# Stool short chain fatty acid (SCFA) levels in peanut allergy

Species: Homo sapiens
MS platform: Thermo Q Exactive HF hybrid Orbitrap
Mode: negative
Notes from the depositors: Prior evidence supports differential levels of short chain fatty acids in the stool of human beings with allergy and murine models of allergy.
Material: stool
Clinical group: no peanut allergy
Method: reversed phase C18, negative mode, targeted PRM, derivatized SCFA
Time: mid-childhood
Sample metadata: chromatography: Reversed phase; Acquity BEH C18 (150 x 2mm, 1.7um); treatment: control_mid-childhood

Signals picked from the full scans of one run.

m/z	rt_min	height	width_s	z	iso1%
185.0814	4.02	2.3e4	5	-	-
156.9868	4.02	1.8e4	3	-	-
163.0393	4.02	1.8e4	1	-	-
199.0972	4.02	1.7e4	1	-	-
172.9819	4.02	1.5e4	1	-	-
154.0502	4.02	1.4e4	1	-	-
179.0708	4.02	1.2e4	1	-	-
189.0876	4.02	1.0e4	2	-	-
244.1543	4.03	2.2e4	8	-	-
188.9488	4.04	2.5e4	5	-	-
453.8215	4.04	2.3e4	3	-	-
170.8325	4.04	2.3e4	31	-	-
274.9863	4.04	2.3e4	4	-	-
349.8676	4.04	2.3e4	4	-	-
242.8904	4.04	1.7e4	3	-	-
474.8344	4.05	2.8e4	3	-	-
314.8743	4.05	2.8e4	3	-	-
194.9053	4.05	2.6e4	3	-	-
320.8912	4.05	2.6e4	5	-	-
325.8443	4.05	2.5e4	5	-	-
379.8211	4.05	2.5e4	5	-	-
365.8149	4.05	2.4e4	4	-	-
385.8338	4.05	2.3e4	3	-	-
281.9143	4.05	2.2e4	7	-	-
288.8591	4.05	2.2e4	2	-	-
426.8290	4.05	2.2e4	3	-	-
388.8007	4.05	2.1e4	5	-	-
224.8611	4.05	2.1e4	4	-	-
268.8686	4.05	2.1e4	10	-	-
233.8561	4.05	2.0e4	3	-	-
257.8467	4.05	1.9e4	2	-	-
262.8588	4.05	1.9e4	2	-	-
408.8423	4.05	1.7e4	3	-	-
373.8486	4.05	1.6e4	3	-	-
258.8568	4.05	1.6e4	4	-	-
376.8862	4.05	1.3e4	3	-	-
186.9138	4.05	1.2e4	2	-	-
174.9257	4.06	2.8e4	4	-	-
242.8748	4.06	2.6e4	3	-	-
259.8562	4.06	2.5e4	5	-	-
378.7789	4.06	2.3e4	4	-	-
455.7873	4.06	2.3e4	3	-	-
335.8622	4.06	2.2e4	3	-	-
161.9128	4.06	2.2e4	5	-	-
306.8593	4.06	2.2e4	10	-	-
312.8591	4.06	2.2e4	7	-	-
286.8414	4.06	2.2e4	3	-	-
266.8549	4.06	2.0e4	3	-	-
208.8245	4.06	1.9e4	3	-	-
200.8804	4.06	1.9e4	9	-	-
153.8677	4.06	1.8e4	5	-	-
189.8505	4.06	1.7e4	3	-	-
219.9498	4.06	1.7e4	5	-	-
234.8558	4.06	1.5e4	2	-	-
232.8586	4.06	1.5e4	6	-	-
378.8524	4.06	1.2e4	3	-	-
339.9121	4.07	2.7e4	5	-	-
266.8730	4.07	2.6e4	9	-	-
252.8834	4.07	2.4e4	14	-	-
200.8897	4.07	1.9e4	8	-	-
357.8389	4.07	1.8e4	4	-	-
407.7819	4.07	1.8e4	2	-	-
319.8098	4.07	1.7e4	5	-	-
354.8292	4.07	1.6e4	1	-	-
164.8968	4.07	1.5e4	5	-	-
451.8086	4.07	1.3e4	8	-	-
214.8922	4.07	1.2e4	4	-	-
195.9242	4.07	2.4e4	7	-	-
408.8481	4.07	1.9e4	6	-	-
195.9066	4.07	1.8e4	13	-	-
186.8921	4.07	1.6e4	10	-	-
455.8218	4.07	1.6e4	4	-	-
324.8468	4.07	1.4e4	3	-	-
446.7665	4.07	1.3e4	3	-	-
267.9531	4.07	1.1e4	3	-	-
150.9336	4.08	2.0e4	7	-	-
346.8675	4.08	1.8e4	7	-	-
242.8874	4.08	1.6e4	26	-	-
274.8591	4.08	1.5e4	9	-	-
183.9126	4.08	1.2e4	11	-	-
223.9020	4.08	2.6e4	11	-	-
301.8240	4.08	1.8e4	6	-	-
397.8263	4.08	1.7e4	4	-	-
423.8501	4.08	1.6e4	4	-	-
308.8903	4.08	1.4e4	14	-	-
221.8423	4.08	1.1e4	5	-	-
264.9095	4.08	2.4e4	9	-	-
387.8344	4.08	2.1e4	6	-	-
282.9539	4.08	1.7e4	34	-	-
325.8682	4.08	1.7e4	4	-	-
447.8272	4.08	1.5e4	8	-	-
226.8996	4.08	1.4e4	5	-	-
332.8971	4.08	1.2e4	4	-	-
305.8852	4.08	1.2e4	4	-	-
353.8562	4.08	1.2e4	3	-	-
225.9154	4.09	2.2e4	25	-	-
320.8713	4.09	2.0e4	14	-	-
418.8462	4.09	1.5e4	19	-	-
312.8882	4.09	1.4e4	7	-	-
216.8690	4.09	1.2e4	11	-	-
